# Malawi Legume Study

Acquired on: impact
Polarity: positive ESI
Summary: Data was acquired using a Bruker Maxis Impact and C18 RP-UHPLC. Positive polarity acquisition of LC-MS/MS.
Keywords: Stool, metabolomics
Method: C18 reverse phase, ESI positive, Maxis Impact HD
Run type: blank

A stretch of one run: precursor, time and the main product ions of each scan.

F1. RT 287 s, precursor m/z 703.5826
184.0740,"1.000" / 184.1288,"0.054" / 185.0799,"0.139" / 197.1677,"0.046" / 310.8882,"0.055" / 561.1359,"0.044" / 644.0110,"0.354" / 645.0282,"0.057" / 649.9531,"0.058" / 653.4525,"0.046"

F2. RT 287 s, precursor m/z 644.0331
180.9456,"0.320" / 197.0176,"0.340" / 524.9774,"0.330" / 536.0670,"0.371" / 541.9994,"0.464" / 602.0354,"1.000" / 603.0552,"0.608" / 637.0305,"0.392" / 641.0037,"0.608" / 641.4996,"0.516"

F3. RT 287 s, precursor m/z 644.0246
140.9163,"0.141" / 295.1508,"0.145" / 518.0010,"0.199" / 550.1263,"0.149" / 557.9513,"0.137" / 558.0895,"0.137" / 585.7990,"0.145" / 602.0308,"0.295" / 641.0031,"1.000" / 641.5040,"0.174"

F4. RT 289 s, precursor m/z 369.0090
109.1025,"0.711" / 184.9682,"0.600" / 222.9937,"0.689" / 270.9597,"0.645" / 281.8949,"0.800" / 325.2391,"0.578" / 331.1314,"0.667" / 356.9895,"0.645" / 358.0187,"0.622" / 360.0061,"1.000"

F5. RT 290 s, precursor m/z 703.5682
102.0545,"0.042" / 125.0015,"0.122" / 184.0730,"1.000" / 185.0748,"0.049" / 318.9801,"0.037" / 344.9847,"0.037" / 616.6256,"0.047" / 622.0274,"0.037" / 643.9990,"0.070" / 703.5715,"0.308"

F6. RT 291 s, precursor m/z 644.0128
80.9470,"0.094" / 103.0461,"0.078" / 418.9603,"0.071" / 481.1162,"0.059" / 532.6111,"0.065" / 602.0132,"0.182" / 602.0343,"0.170" / 633.2723,"0.088" / 637.9864,"0.092" / 644.0095,"1.000"

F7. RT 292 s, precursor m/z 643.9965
124.9700,"0.493" / 330.8959,"0.563" / 337.1008,"0.507" / 492.5546,"0.634" / 582.0131,"0.648" / 603.0195,"0.493" / 641.0024,"1.000" / 641.4960,"0.690" / 642.0073,"0.760" / 642.0433,"0.493"

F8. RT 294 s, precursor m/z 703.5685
86.1003,"0.040" / 124.9951,"0.055" / 184.0738,"1.000" / 622.0286,"0.056" / 644.0128,"0.339" / 645.0065,"0.039" / 664.0302,"0.034" / 703.5750,"0.399"

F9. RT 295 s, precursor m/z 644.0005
123.0583,"0.604" / 151.0009,"0.517" / 247.9439,"0.517" / 446.9909,"0.517" / 459.9969,"0.638" / 514.9742,"0.655" / 602.0172,"1.000" / 621.0499,"0.534" / 641.0013,"0.672" / 641.9478,"0.586"

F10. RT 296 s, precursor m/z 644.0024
160.9246,"0.065" / 288.9323,"0.076" / 437.0312,"0.063" / 450.8100,"0.063" / 507.9753,"0.069" / 518.9789,"0.067" / 602.0276,"0.080" / 622.0368,"0.094" / 641.0046,"0.191" / 644.0084,"1.000"

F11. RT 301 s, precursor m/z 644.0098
312.1367,"0.054" / 317.0579,"0.054" / 340.1656,"0.069" / 487.2830,"0.056" / 573.9778,"0.093" / 586.9586,"0.058" / 602.0309,"0.218" / 641.0119,"0.116" / 641.5009,"0.071" / 644.0112,"1.000"

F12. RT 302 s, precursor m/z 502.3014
121.1057,"0.104" / 337.2091,"0.183" / 337.2738,"0.107" / 361.0318,"0.126" / 361.2714,"1.000" / 362.2825,"0.423" / 363.2842,"0.227" / 444.5111,"0.101" / 459.2478,"0.101" / 500.2687,"0.114"

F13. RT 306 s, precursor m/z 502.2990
81.0714,"0.108" / 83.0873,"0.146" / 86.0966,"0.184" / 121.0945,"0.108" / 171.1194,"0.108" / 201.1318,"0.098" / 361.2719,"1.000" / 362.2778,"0.298" / 363.2874,"0.233" / 364.2819,"0.114"

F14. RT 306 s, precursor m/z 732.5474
125.0006,"0.071" / 159.0918,"0.080" / 184.0730,"1.000" / 185.0727,"0.099" / 214.0832,"0.050" / 358.0468,"0.063" / 376.9963,"0.056" / 382.1612,"0.051" / 473.0957,"0.051" / 730.3900,"0.053"

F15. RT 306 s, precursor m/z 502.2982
86.0991,"0.085" / 189.1649,"0.061" / 191.1816,"0.087" / 242.0285,"0.061" / 269.2243,"0.057" / 361.2713,"1.000" / 362.2797,"0.231" / 363.3023,"0.071" / 364.2909,"0.083" / 462.9514,"0.064"

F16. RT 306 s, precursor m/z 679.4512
184.0770,"0.099" / 286.2563,"0.099" / 337.1028,"0.199" / 365.1489,"0.096" / 391.7802,"0.094" / 421.1381,"0.091" / 627.0955,"0.094" / 640.4973,"0.096" / 675.4089,"0.096" / 679.4592,"1.000"

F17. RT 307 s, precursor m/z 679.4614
87.1004,"0.070" / 184.0747,"0.175" / 198.0044,"0.044" / 258.1498,"0.052" / 277.1517,"0.054" / 365.1319,"0.075" / 370.6613,"0.054" / 599.6209,"0.062" / 609.7923,"0.046" / 679.4632,"1.000"

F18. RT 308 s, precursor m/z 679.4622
184.0773,"0.028" / 284.9212,"0.020" / 319.2285,"0.021" / 353.2694,"0.022" / 434.2527,"0.033" / 498.9435,"0.021" / 584.5840,"0.029" / 643.0343,"0.023" / 669.4251,"0.029" / 679.4587,"1.000"

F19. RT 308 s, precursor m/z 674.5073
118.0930,"0.458" / 184.0746,"0.881" / 261.0750,"0.525" / 323.1437,"0.491" / 365.1428,"1.000" / 479.9897,"0.441" / 513.2586,"0.542" / 551.9707,"0.542" / 562.3291,"0.508" / 642.0299,"0.610"

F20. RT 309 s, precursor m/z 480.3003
81.0700,"0.066" / 109.1047,"0.055" / 130.1074,"0.045" / 198.0535,"0.048" / 237.1765,"0.043" / 308.2947,"0.073" / 313.2208,"0.051" / 337.2687,"0.316" / 339.2898,"1.000" / 340.2947,"0.191"

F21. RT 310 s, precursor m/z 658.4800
117.0916,"1.000" / 118.0937,"0.129" / 175.1331,"0.442" / 233.1745,"0.325" / 291.2220,"0.171" / 298.0581,"0.081" / 344.1370,"0.099" / 390.2571,"0.092" / 407.3002,"0.104" / 616.0233,"0.090"

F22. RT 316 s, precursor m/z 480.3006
85.1033,"0.044" / 109.1056,"0.037" / 121.1060,"0.067" / 337.2726,"0.286" / 338.2771,"0.076" / 339.2880,"1.000" / 340.2945,"0.230" / 446.9976,"0.041" / 450.0279,"0.035" / 480.3070,"0.080"

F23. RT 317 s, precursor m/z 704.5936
184.0734,"1.000" / 185.0751,"0.045" / 186.0756,"0.031" / 644.0049,"0.075"

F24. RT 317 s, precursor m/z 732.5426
120.0818,"0.043" / 124.9999,"0.059" / 184.0726,"1.000" / 185.0745,"0.146" / 371.7704,"0.061" / 374.2363,"0.045" / 644.9744,"0.048" / 674.4274,"0.043" / 674.5710,"0.045" / 727.4469,"0.045"

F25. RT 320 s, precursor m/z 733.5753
124.9995,"0.057" / 148.0162,"0.036" / 151.1185,"0.033" / 184.0732,"1.000" / 185.0792,"0.102" / 207.9494,"0.038" / 424.0817,"0.040" / 574.7886,"0.037" / 631.9732,"0.034" / 713.2308,"0.039"

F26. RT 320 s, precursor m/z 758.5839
98.9936,"0.093" / 115.0061,"0.072" / 131.0079,"0.079" / 183.8452,"0.084" / 184.0741,"1.000" / 185.0740,"0.067" / 313.0980,"0.114" / 420.2115,"0.095" / 739.1685,"0.081" / 755.5453,"0.070"

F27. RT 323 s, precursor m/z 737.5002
184.0734,"0.603" / 214.0801,"0.157" / 350.7913,"0.090" / 479.5582,"0.095" / 644.0331,"0.125" / 700.1596,"0.095" / 733.5681,"0.122" / 734.5813,"0.210" / 735.5616,"0.132" / 737.5002,"1.000"

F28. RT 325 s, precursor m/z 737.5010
116.1068,"0.033" / 184.0727,"0.266" / 185.0769,"0.043" / 361.2679,"0.022" / 728.3839,"0.022" / 733.5638,"0.073" / 734.5771,"0.049" / 735.4911,"0.037" / 735.6235,"0.025" / 737.5049,"1.000"

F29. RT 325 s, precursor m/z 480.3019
83.0861,"0.063" / 216.0656,"0.034" / 308.2950,"0.042" / 337.2384,"0.047" / 337.2783,"0.110" / 339.2389,"0.037" / 339.2893,"1.000" / 340.1836,"0.040" / 340.2896,"0.225" / 480.2982,"0.062"

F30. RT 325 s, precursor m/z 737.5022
120.0826,"0.026" / 125.0009,"0.023" / 184.0727,"0.197" / 185.0745,"0.031" / 186.0777,"0.022" / 371.2589,"0.026" / 644.0166,"0.032" / 733.5554,"0.039" / 734.5787,"0.039" / 737.5036,"1.000"

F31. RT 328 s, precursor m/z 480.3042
337.2758,"0.114" / 338.2788,"0.063" / 339.2887,"1.000" / 340.2933,"0.212" / 480.3097,"0.074"

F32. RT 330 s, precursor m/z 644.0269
87.0993,"0.762" / 228.1765,"0.952" / 317.0680,"0.714" / 364.1688,"1.000" / 531.7737,"0.762" / 541.2529,"0.738" / 577.0618,"0.762" / 598.8853,"0.738" / 641.4335,"0.691" / 641.8432,"0.976"

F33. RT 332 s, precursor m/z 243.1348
208.0515,"0.125" / 221.0024,"0.098" / 243.1335,"1.000"

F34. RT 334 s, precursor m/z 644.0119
136.0729,"0.090" / 206.9627,"0.090" / 215.0124,"0.084" / 353.9481,"0.096" / 383.7524,"0.090" / 459.8929,"0.087" / 461.0054,"0.102" / 531.9405,"0.093" / 641.0057,"0.126" / 644.0080,"1.000"

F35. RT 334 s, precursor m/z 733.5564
125.0022,"0.045" / 184.0739,"1.000" / 185.0764,"0.030" / 733.5518,"0.104"

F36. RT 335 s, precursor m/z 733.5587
184.0721,"1.000" / 185.0773,"0.091" / 733.5643,"0.127"

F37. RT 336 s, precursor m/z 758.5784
99.9873,"0.058" / 146.9819,"0.076" / 160.0915,"0.072" / 184.0720,"1.000" / 187.0841,"0.056" / 225.0235,"0.061" / 685.1379,"0.058" / 754.9446,"0.079" / 756.5556,"0.086" / 758.5690,"0.454"

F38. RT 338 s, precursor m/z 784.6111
184.0113,"0.065" / 184.0731,"1.000" / 184.1073,"0.084" / 198.9672,"0.068" / 217.1528,"0.089" / 381.0932,"0.065" / 456.2355,"0.072" / 622.0225,"0.101" / 771.1654,"0.063" / 782.5657,"0.269"

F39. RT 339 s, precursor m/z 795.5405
184.0739,"0.099" / 274.0917,"0.053" / 365.1475,"0.065" / 392.4267,"0.053" / 453.2536,"0.053" / 593.7911,"0.065" / 791.5910,"0.091" / 792.2109,"0.071" / 792.5809,"0.078" / 795.5444,"1.000"

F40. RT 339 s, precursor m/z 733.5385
184.0731,"1.000" / 185.0779,"0.081"

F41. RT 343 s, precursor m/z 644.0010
179.0014,"0.086" / 278.1310,"0.107" / 290.0722,"0.101" / 291.1518,"0.133" / 317.0599,"0.133" / 444.0558,"0.124" / 495.6661,"0.095" / 581.6257,"0.098" / 641.0021,"0.163" / 644.0101,"1.000"

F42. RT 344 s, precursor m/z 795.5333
184.0734,"0.144" / 212.2021,"0.059" / 214.0809,"0.083" / 230.8710,"0.057" / 246.9204,"0.082" / 343.1996,"0.057" / 483.2481,"0.062" / 690.9597,"0.062" / 792.5752,"0.107" / 795.5383,"1.000"

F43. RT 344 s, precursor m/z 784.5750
125.0065,"0.042" / 145.0449,"0.040" / 184.0733,"1.000" / 380.2707,"0.048" / 391.0898,"0.047" / 408.1749,"0.044" / 668.8640,"0.040" / 782.0177,"0.042" / 782.5786,"0.086" / 784.5793,"0.237"

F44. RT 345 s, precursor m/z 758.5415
124.9974,"0.067" / 184.0726,"1.000" / 185.0808,"0.097" / 264.2597,"0.044" / 266.2849,"0.037" / 324.0513,"0.039" / 469.0303,"0.050" / 499.2666,"0.039" / 556.7505,"0.038" / 756.5483,"0.115"

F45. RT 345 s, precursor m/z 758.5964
79.9997,"0.051" / 86.0957,"0.056" / 125.0007,"0.056" / 184.0724,"1.000" / 185.0785,"0.052" / 210.9592,"0.065" / 366.1378,"0.055" / 754.9492,"0.053" / 755.5424,"0.060" / 756.5672,"0.073"

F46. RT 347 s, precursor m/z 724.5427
137.1357,"0.196" / 146.9824,"0.339" / 184.0736,"1.000" / 337.2845,"0.230" / 361.2787,"0.600" / 364.2604,"0.329" / 583.5095,"0.397" / 585.5292,"0.292" / 666.4785,"0.205" / 721.5670,"0.270"

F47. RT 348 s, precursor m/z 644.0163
145.1323,"0.100" / 184.0198,"0.087" / 185.0957,"0.127" / 196.0390,"0.133" / 327.1286,"0.087" / 376.7249,"0.093" / 516.3198,"0.093" / 546.1728,"0.127" / 574.1526,"0.097" / 644.0089,"1.000"

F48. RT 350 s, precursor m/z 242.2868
85.9549,"0.072" / 106.0658,"0.075" / 187.0265,"0.057" / 201.9517,"0.099" / 202.9995,"0.051" / 206.0374,"0.060" / 220.0297,"0.099" / 242.2870,"1.000"

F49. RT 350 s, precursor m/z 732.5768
124.9998,"0.055" / 184.0740,"1.000" / 185.0767,"0.080" / 214.0862,"0.039"

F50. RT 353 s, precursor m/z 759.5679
124.9988,"0.046" / 184.0730,"1.000" / 185.0787,"0.077" / 214.0861,"0.043" / 756.5667,"0.054" / 759.5732,"0.116"

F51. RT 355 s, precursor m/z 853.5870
124.1441,"0.108" / 128.8750,"0.059" / 230.1180,"0.059" / 231.1372,"0.061" / 414.9272,"0.069" / 506.0997,"0.073" / 816.1571,"0.073" / 823.6669,"0.061" / 851.1867,"0.065" / 853.5916,"1.000"

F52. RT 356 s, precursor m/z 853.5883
202.0878,"0.044" / 218.1430,"0.039" / 279.1217,"0.046" / 280.1241,"0.041" / 401.7524,"0.049" / 453.7088,"0.054" / 523.3746,"0.043" / 533.8432,"0.044" / 763.5622,"0.043" / 853.5853,"1.000"

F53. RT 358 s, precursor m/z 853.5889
157.1307,"0.043" / 299.0193,"0.035" / 367.2652,"0.046" / 463.2380,"0.055" / 483.8146,"0.035" / 575.5214,"0.035" / 619.8738,"0.034" / 783.2390,"0.036" / 816.0257,"0.046" / 853.5849,"1.000"

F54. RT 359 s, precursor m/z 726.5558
184.0724,"1.000" / 361.2759,"0.317" / 542.4871,"0.158" / 583.5032,"0.160" / 584.5103,"0.117" / 585.5281,"0.328" / 587.5425,"0.126" / 666.4809,"0.117" / 724.5292,"0.171" / 726.5545,"0.321"

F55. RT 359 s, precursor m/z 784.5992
125.0010,"0.041" / 146.9810,"0.036" / 184.0736,"1.000" / 185.0752,"0.159" / 780.5543,"0.047" / 782.5729,"0.155" / 784.5899,"0.249"

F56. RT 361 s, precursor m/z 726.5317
95.0859,"0.129" / 184.0746,"1.000" / 337.2733,"0.187" / 361.2740,"0.306" / 363.2809,"0.111" / 364.2661,"0.306" / 583.5112,"0.224" / 585.5224,"0.166" / 666.4717,"0.109" / 724.5350,"0.259"

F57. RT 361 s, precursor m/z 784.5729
125.0018,"0.048" / 146.9830,"0.041" / 184.0350,"0.039" / 184.0738,"1.000" / 185.0797,"0.044" / 186.0793,"0.044" / 780.5547,"0.032" / 782.5653,"0.087" / 784.5834,"0.158"

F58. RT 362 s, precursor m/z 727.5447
184.0732,"1.000" / 361.2713,"0.199" / 362.2761,"0.098" / 364.2648,"0.109" / 484.2897,"0.078" / 583.5167,"0.086" / 585.5170,"0.152" / 666.4822,"0.091" / 724.5306,"0.157" / 725.5584,"0.247"

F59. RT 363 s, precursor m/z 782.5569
124.9987,"0.060" / 184.0737,"1.000" / 185.0770,"0.123" / 379.7509,"0.034" / 597.4857,"0.032" / 633.3650,"0.032" / 697.2629,"0.039" / 780.5555,"0.096"

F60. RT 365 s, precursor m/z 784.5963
124.9991,"0.035" / 184.0728,"1.000" / 185.0767,"0.101" / 735.0608,"0.033" / 780.5447,"0.063" / 782.5665,"0.105" / 784.5873,"0.233"

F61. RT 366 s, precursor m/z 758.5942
124.9998,"0.058" / 184.0731,"1.000" / 185.0741,"0.035" / 214.0840,"0.035" / 264.2720,"0.036" / 756.5652,"0.050"

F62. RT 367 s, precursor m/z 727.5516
184.0722,"1.000" / 361.2734,"0.225" / 363.2869,"0.075" / 364.2636,"0.074" / 542.4963,"0.074" / 583.5217,"0.119" / 585.5244,"0.210" / 724.5336,"0.084" / 725.5610,"0.113" / 727.5517,"0.073"

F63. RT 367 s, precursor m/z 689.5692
83.0499,"0.045" / 184.0732,"1.000" / 185.0484,"0.067" / 185.0789,"0.159" / 314.9132,"0.053" / 353.1516,"0.050" / 356.1445,"0.045" / 365.1411,"0.044" / 622.0192,"0.065" / 665.0245,"0.057"

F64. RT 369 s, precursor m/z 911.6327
86.0993,"0.071" / 104.1092,"0.107" / 273.1078,"0.075" / 401.2208,"0.071" / 472.2557,"0.071" / 535.9170,"0.070" / 622.0363,"0.073" / 644.0188,"0.071" / 909.0595,"0.071" / 911.6298,"1.000"

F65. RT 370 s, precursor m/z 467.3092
85.1029,"0.086" / 113.0687,"0.099" / 131.0659,"0.086" / 153.0683,"0.105" / 223.0212,"0.089" / 347.1019,"0.086" / 379.7083,"0.080" / 409.2226,"0.093" / 464.2994,"0.157" / 467.3067,"1.000"

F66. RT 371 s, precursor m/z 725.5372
184.0740,"1.000" / 266.2860,"0.263" / 361.2714,"0.909" / 362.2760,"0.272" / 363.2884,"0.235" / 364.2599,"0.286" / 542.5002,"0.204" / 585.5227,"0.720" / 666.4877,"0.564" / 723.5330,"0.246"

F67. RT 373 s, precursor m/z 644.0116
159.0835,"0.074" / 184.0569,"0.082" / 205.1152,"0.054" / 229.1493,"0.056" / 323.6922,"0.076" / 352.6637,"0.050" / 365.1279,"0.059" / 510.0192,"0.059" / 580.4979,"0.054" / 644.0120,"1.000"

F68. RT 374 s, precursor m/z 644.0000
83.0880,"0.857" / 104.1016,"0.738" / 139.0048,"0.762" / 303.2729,"0.690" / 330.1965,"0.738" / 371.2557,"0.762" / 394.7530,"0.714" / 417.9447,"1.000" / 420.6986,"0.809" / 623.8340,"0.928"

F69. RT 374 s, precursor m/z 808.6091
86.9349,"0.038" / 148.1828,"0.039" / 183.9760,"0.039" / 184.0725,"1.000" / 327.2165,"0.034" / 547.3184,"0.039" / 552.5447,"0.047" / 715.8994,"0.036" / 805.5371,"0.055" / 806.5739,"0.104"

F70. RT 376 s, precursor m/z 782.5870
86.0964,"0.054" / 184.0735,"1.000" / 185.0750,"0.064" / 780.5499,"0.062"

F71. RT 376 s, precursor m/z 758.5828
86.0960,"0.031" / 146.9849,"0.030" / 184.0365,"0.031" / 184.0726,"1.000" / 185.0762,"0.078" / 186.0764,"0.030" / 214.0813,"0.060" / 264.2700,"0.037" / 756.5492,"0.096"

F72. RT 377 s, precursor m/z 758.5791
184.0731,"1.000" / 756.5630,"0.031"

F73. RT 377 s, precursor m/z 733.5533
124.9983,"0.035" / 184.0734,"1.000" / 185.0773,"0.049" / 733.5594,"0.267"

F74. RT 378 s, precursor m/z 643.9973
149.0584,"0.675" / 253.0473,"0.725" / 274.9907,"0.650" / 344.9099,"0.650" / 415.0300,"0.750" / 463.2147,"0.650" / 473.2714,"1.000" / 525.0235,"0.650" / 614.8016,"0.950" / 636.3265,"0.775"

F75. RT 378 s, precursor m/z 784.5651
125.0012,"0.032" / 184.0736,"1.000" / 185.0795,"0.038" / 725.5837,"0.033" / 780.5464,"0.034" / 781.5698,"0.034" / 782.5696,"0.167"

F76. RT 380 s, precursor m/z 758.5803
184.0733,"1.000" / 186.0775,"0.036" / 755.5364,"0.060" / 756.5475,"0.076"

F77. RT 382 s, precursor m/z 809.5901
124.9974,"0.106" / 146.9848,"0.047" / 184.0737,"1.000" / 214.0811,"0.053" / 215.0890,"0.052" / 553.5355,"0.069" / 576.7540,"0.042" / 806.5709,"0.126" / 807.5779,"0.084" / 809.5853,"0.085"

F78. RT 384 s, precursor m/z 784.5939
124.9991,"0.061" / 184.0733,"1.000" / 185.0749,"0.067" / 780.5494,"0.047" / 781.5164,"0.030" / 781.5681,"0.032" / 782.5724,"0.155" / 784.5833,"0.177"

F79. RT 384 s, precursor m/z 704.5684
124.9992,"0.041" / 184.0736,"1.000" / 185.0756,"0.058"

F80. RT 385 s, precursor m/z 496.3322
88.0431,"0.087" / 162.9446,"0.072" / 313.2753,"0.475" / 385.7646,"0.080" / 393.2362,"0.186" / 412.2811,"0.077" / 436.2624,"0.072" / 477.9668,"0.072" / 480.2696,"0.099" / 496.3276,"1.000"

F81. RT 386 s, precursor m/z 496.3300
81.0351,"0.067" / 106.0494,"0.067" / 138.0001,"0.064" / 203.0838,"0.081" / 260.0536,"0.067" / 273.6980,"0.081" / 313.2666,"0.150" / 387.2598,"0.086" / 429.2169,"0.086" / 496.3343,"1.000"

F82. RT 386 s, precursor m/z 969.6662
184.0771,"0.079" / 239.0974,"0.066" / 337.1033,"0.060" / 458.1765,"0.072" / 478.3352,"0.060" / 523.7696,"0.058" / 555.2675,"0.060" / 680.3957,"0.077" / 968.0395,"0.070" / 969.6638,"1.000"

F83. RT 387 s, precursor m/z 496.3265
88.0412,"0.149" / 102.0569,"0.096" / 155.0160,"0.090" / 157.1258,"0.106" / 313.2708,"0.115" / 329.1981,"0.099" / 372.2443,"0.130" / 482.1841,"0.106" / 489.4099,"0.106" / 496.3318,"1.000"

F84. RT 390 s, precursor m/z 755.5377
146.9824,"0.042" / 184.0736,"1.000" / 611.5416,"0.038" / 612.5280,"0.031" / 752.5479,"0.033" / 753.5652,"0.033" / 755.5484,"0.040"

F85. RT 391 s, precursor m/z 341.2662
184.0737,"0.397" / 248.0936,"0.138" / 264.2433,"0.084" / 264.2686,"0.088" / 265.2698,"0.118" / 298.9456,"0.111" / 300.9152,"0.145" / 314.8683,"0.084" / 339.1116,"0.229" / 341.2661,"1.000"

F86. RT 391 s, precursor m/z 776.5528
145.1004,"0.182" / 146.9826,"0.304" / 164.0091,"0.172" / 184.0727,"1.000" / 385.2706,"0.398" / 386.2739,"0.151" / 392.2795,"0.176" / 597.4839,"0.188" / 634.5391,"0.163" / 774.5355,"0.385"

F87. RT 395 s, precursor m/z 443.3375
101.0462,"0.073" / 102.0611,"0.073" / 185.0411,"0.076" / 195.0005,"0.067" / 208.8439,"0.112" / 311.1941,"0.084" / 316.0967,"0.120" / 329.1409,"0.070" / 385.2445,"0.073" / 443.3329,"1.000"

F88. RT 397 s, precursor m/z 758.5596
124.9976,"0.035" / 184.0732,"1.000" / 185.0735,"0.044" / 214.0825,"0.035" / 758.5667,"0.284"

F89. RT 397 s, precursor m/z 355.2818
77.0075,"0.046" / 107.0372,"0.051" / 125.0020,"0.111" / 147.0842,"0.055" / 184.0759,"0.260" / 185.0747,"0.073" / 264.2742,"0.078" / 265.2663,"0.051" / 331.3129,"0.076" / 355.2818,"1.000"

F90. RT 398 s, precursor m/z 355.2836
166.0612,"0.091" / 177.1021,"0.085" / 184.0724,"0.442" / 185.0745,"0.167" / 260.0877,"0.079" / 264.2702,"0.186" / 335.1754,"0.114" / 349.0069,"0.123" / 350.2867,"0.098" / 355.2792,"1.000"

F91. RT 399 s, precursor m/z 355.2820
90.9782,"0.096" / 124.9994,"0.067" / 184.0739,"0.269" / 186.0725,"0.064" / 217.9237,"0.072" / 234.1877,"0.077" / 257.2612,"0.109" / 264.2638,"0.155" / 332.3119,"0.104" / 355.2820,"1.000"

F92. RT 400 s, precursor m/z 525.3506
88.0416,"0.184" / 155.0083,"0.223" / 173.0210,"0.140" / 339.2847,"0.423" / 341.3044,"1.000" / 342.3065,"0.385" / 344.1403,"0.104" / 522.3560,"0.127" / 523.3661,"0.120" / 525.3515,"0.626"

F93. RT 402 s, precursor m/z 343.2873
82.0669,"0.087" / 97.1026,"0.082" / 105.0331,"0.150" / 163.0734,"0.395" / 164.0782,"0.203" / 184.0754,"1.000" / 220.8928,"0.087" / 256.2632,"0.155" / 264.2708,"0.663" / 341.2648,"0.095"

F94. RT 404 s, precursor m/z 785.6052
125.0016,"0.035" / 184.0737,"1.000" / 185.0760,"0.055" / 214.0868,"0.041" / 782.5670,"0.152" / 783.5699,"0.034"

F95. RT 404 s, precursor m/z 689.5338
120.0891,"0.038" / 124.9991,"0.075" / 184.0737,"1.000" / 186.0812,"0.045" / 324.8813,"0.032" / 339.2957,"0.036" / 380.2376,"0.032" / 389.7578,"0.032" / 549.4863,"0.162" / 551.5127,"0.035"

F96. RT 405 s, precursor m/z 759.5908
125.0000,"0.034" / 184.0736,"1.000" / 185.0791,"0.081" / 214.0854,"0.037" / 757.5605,"0.034"

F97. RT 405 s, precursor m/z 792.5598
125.0012,"0.191" / 184.0750,"1.000" / 214.0835,"0.629" / 289.3423,"0.070" / 651.5123,"0.079" / 651.5507,"0.088" / 652.5536,"0.102" / 725.5669,"0.070" / 788.5358,"0.066" / 790.5941,"0.321"

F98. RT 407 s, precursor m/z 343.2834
124.9979,"0.150" / 153.0564,"0.073" / 163.0759,"0.166" / 184.0756,"1.000" / 185.0776,"0.095" / 256.2831,"0.077" / 264.2720,"0.832" / 265.2638,"0.084" / 280.2130,"0.084" / 341.2269,"0.095"

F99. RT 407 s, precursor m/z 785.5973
124.9974,"0.032" / 184.0736,"1.000" / 185.0778,"0.037" / 214.0856,"0.048" / 782.5728,"0.095" / 783.5659,"0.062"

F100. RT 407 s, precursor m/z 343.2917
84.0924,"0.101" / 105.0407,"0.134" / 163.0771,"0.547" / 180.0904,"0.111" / 184.0748,"1.000" / 186.1218,"0.124" / 250.2248,"0.081" / 256.2646,"0.150" / 264.2684,"0.332" / 276.9015,"0.081"
